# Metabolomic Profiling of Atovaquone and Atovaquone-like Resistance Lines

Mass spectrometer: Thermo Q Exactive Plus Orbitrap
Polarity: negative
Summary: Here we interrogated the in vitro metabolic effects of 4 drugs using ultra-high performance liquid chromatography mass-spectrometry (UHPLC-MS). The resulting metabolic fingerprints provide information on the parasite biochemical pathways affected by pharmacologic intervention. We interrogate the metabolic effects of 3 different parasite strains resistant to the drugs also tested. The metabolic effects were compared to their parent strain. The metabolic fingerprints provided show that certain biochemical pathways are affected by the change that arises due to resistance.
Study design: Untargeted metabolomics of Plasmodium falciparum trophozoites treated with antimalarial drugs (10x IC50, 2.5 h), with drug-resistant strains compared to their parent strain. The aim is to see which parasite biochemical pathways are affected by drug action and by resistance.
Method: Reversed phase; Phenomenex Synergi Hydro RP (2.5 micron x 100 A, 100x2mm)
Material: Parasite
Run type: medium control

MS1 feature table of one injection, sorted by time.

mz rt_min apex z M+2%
342.192 18.37 8.8e4 - -
344.208 18.37 8.6e4 - -
315.265 18.38 4.7e5 1 -
313.214 18.38 3.8e5 1 -
395.292 18.38 1.9e5 - -
429.325 18.38 9.2e4 1 36
401.339 18.39 3.1e5 1 -
509.360 18.39 3.0e5 - -
284.150 18.39 2.0e5 1 -
347.211 18.40 2.2e5 1 -
266.176 18.44 3.8e5 1 -
252.197 18.44 2.9e5 1 -
267.208 18.44 2.4e5 1 -
510.363 18.44 8.7e4 - -
288.174 18.45 1.3e5 1 35
299.198 18.45 1.2e5 - -
479.349 18.45 1.2e5 1 -
343.224 18.45 8.0e4 - -
339.302 18.46 4.7e5 1 -
312.182 18.46 3.5e5 1 -
566.454 18.47 3.2e5 1 -
329.245 18.49 4.1e5 1 -
385.307 18.49 1.3e5 1 -
495.344 18.49 1.0e5 1 -
291.171 18.49 9.3e4 - -
329.281 18.49 8.2e4 - -
284.187 18.50 4.7e5 1 -
272.187 18.50 4.2e5 1 -
522.355 18.50 3.1e5 1 -
304.169 18.50 1.1e5 - -
255.171 18.50 9.3e4 - -
305.200 18.50 9.3e4 - -
264.161 18.50 9.1e4 - -
427.354 18.50 8.7e4 1 -
295.203 18.51 5.0e5 1 -
331.179 18.51 1.9e5 1 31
332.200 18.51 1.5e5 1 35
272.150 18.51 1.1e5 - -
580.433 18.51 9.0e4 1 -
332.164 18.52 2.1e5 - -
